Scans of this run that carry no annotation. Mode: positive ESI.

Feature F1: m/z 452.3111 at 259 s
[
(110.0706, 62);
(111.0730, 6);
(112.0860, 7);
(113.0938, 6);
(156.0759, 52);
(157.0811, 6);
(159.1172, 8);
(187.1478, 4);
(222.1576, 4);
(275.1975, 4);
(406.3078, 33);
(407.3058, 8);
(408.3188, 7);
(452.3124, 100)
]

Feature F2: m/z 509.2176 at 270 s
[
(209.1343, 5);
(411.2491, 100);
(412.2515, 38);
(413.2516, 7);
(429.2610, 45);
(430.2220, 4);
(430.2625, 15);
(506.3178, 4)
]

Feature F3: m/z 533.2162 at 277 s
[
(142.9375, 100);
(144.9353, 6);
(160.9481, 5);
(200.1510, 4);
(201.1246, 4);
(413.2635, 12);
(415.3166, 15);
(416.3242, 9);
(417.2387, 11);
(418.2443, 4);
(435.2432, 8);
(447.2405, 4);
(533.2120, 11)
]

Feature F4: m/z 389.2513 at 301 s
[
(119.0848, 7);
(121.0982, 6);
(131.0834, 8);
(145.0988, 7);
(159.1155, 11);
(173.1315, 8);
(185.1310, 5);
(199.1476, 6);
(355.2598, 14);
(389.2513, 100)
]

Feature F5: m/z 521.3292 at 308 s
[
(119.0816, 6);
(217.1572, 3);
(227.1733, 4);
(463.2422, 4);
(481.3038, 4);
(521.3301, 100)
]

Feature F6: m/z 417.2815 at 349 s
[
(107.0848, 2);
(119.0843, 11);
(120.0885, 1);
(135.0801, 2);
(417.2816, 100)
]

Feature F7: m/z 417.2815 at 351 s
[
(107.0825, 8);
(119.0853, 36);
(120.0865, 5);
(135.0807, 6);
(417.2818, 100)
]

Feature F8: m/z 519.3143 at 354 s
[
(461.3086, 14);
(462.3106, 3);
(519.3137, 100)
]

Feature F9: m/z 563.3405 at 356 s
[
(505.2741, 1);
(505.3318, 10);
(506.3382, 3);
(563.3409, 100)
]

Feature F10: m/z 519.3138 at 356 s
[
(109.1000, 4);
(461.3095, 21);
(462.3109, 5);
(519.3141, 100)
]

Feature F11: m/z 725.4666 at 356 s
[
(725.3723, 6);
(725.4664, 100)
]

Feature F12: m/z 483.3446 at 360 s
[
(299.2578, 4);
(437.2602, 23);
(438.2668, 9);
(483.3448, 100)
]

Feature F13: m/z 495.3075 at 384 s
[
(184.0696, 12);
(258.1161, 5);
(493.2884, 7);
(495.3076, 100)
]

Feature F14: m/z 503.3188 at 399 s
[
(445.3139, 16);
(446.3189, 5);
(447.3167, 1);
(465.3423, 1);
(503.3195, 100)
]

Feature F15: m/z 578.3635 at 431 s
[
(578.3621, 100)
]

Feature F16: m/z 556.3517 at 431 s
[
(556.3497, 100)
]

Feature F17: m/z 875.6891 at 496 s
[
(449.3386, 100);
(450.3424, 41);
(451.3436, 7);
(467.3473, 50);
(468.3533, 13);
(469.3549, 3)
]

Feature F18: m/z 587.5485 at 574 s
[
(80.9471, 7);
(184.8865, 5);
(558.0151, 6);
(587.5486, 100)
]

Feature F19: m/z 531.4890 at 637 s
[
(336.8035, 5);
(363.7846, 7);
(379.8067, 6);
(381.8037, 8);
(406.7881, 8);
(408.7838, 11);
(424.8084, 5);
(531.4859, 100)
]

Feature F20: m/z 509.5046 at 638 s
[
(225.2347, 6);
(226.2140, 21);
(243.2375, 4);
(253.2615, 18);
(254.2458, 86);
(255.2511, 17);
(271.2719, 16);
(272.2732, 4);
(281.2959, 16);
(282.2793, 100);
(283.2830, 22);
(299.3069, 9);
(310.3106, 19);
(311.3106, 6)
]

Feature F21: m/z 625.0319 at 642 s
[
(393.9700, 3);
(455.9864, 2);
(475.9946, 3);
(477.9887, 4);
(540.0064, 13);
(558.0170, 4);
(622.0290, 100);
(623.0328, 19)
]

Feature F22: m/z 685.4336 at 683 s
[
(685.4356, 100);
(685.5179, 2)
]

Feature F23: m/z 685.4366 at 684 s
[
(559.5171, 2);
(560.5223, 1);
(685.4368, 100)
]

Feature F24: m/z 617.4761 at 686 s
[
(274.9309, 3);
(331.9561, 6);
(413.9831, 4);
(455.9864, 7);
(475.9965, 4);
(477.9916, 11);
(540.0076, 25);
(558.0145, 4);
(558.0521, 3);
(559.5199, 100);
(560.5178, 36);
(561.5270, 11);
(615.5815, 3)
]

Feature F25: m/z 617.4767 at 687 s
[
(185.9493, 5);
(331.9498, 6);
(393.9763, 7);
(413.9779, 8);
(415.9762, 9);
(455.9865, 9);
(457.9930, 5);
(475.9915, 11);
(477.9857, 12);
(540.0065, 34);
(558.0121, 9);
(559.5176, 100);
(560.5236, 28);
(561.5258, 5)
]

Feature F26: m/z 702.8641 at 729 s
[
(90.9754, 6);
(158.9630, 22);
(226.9501, 100);
(227.9521, 3);
(294.9355, 6);
(362.9264, 19);
(430.9137, 8)
]

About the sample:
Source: Mus musculus
Mass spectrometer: maXis
This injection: time: post-injection day 9; material: fecal pellet; latitude and longitude as deposited: 34.15 N, 118.14 W; genotype: ChAT-Cre; extract: 50% methanol; method: C18 UHPLC maXis positive; treatment: DREADD stimulation
Data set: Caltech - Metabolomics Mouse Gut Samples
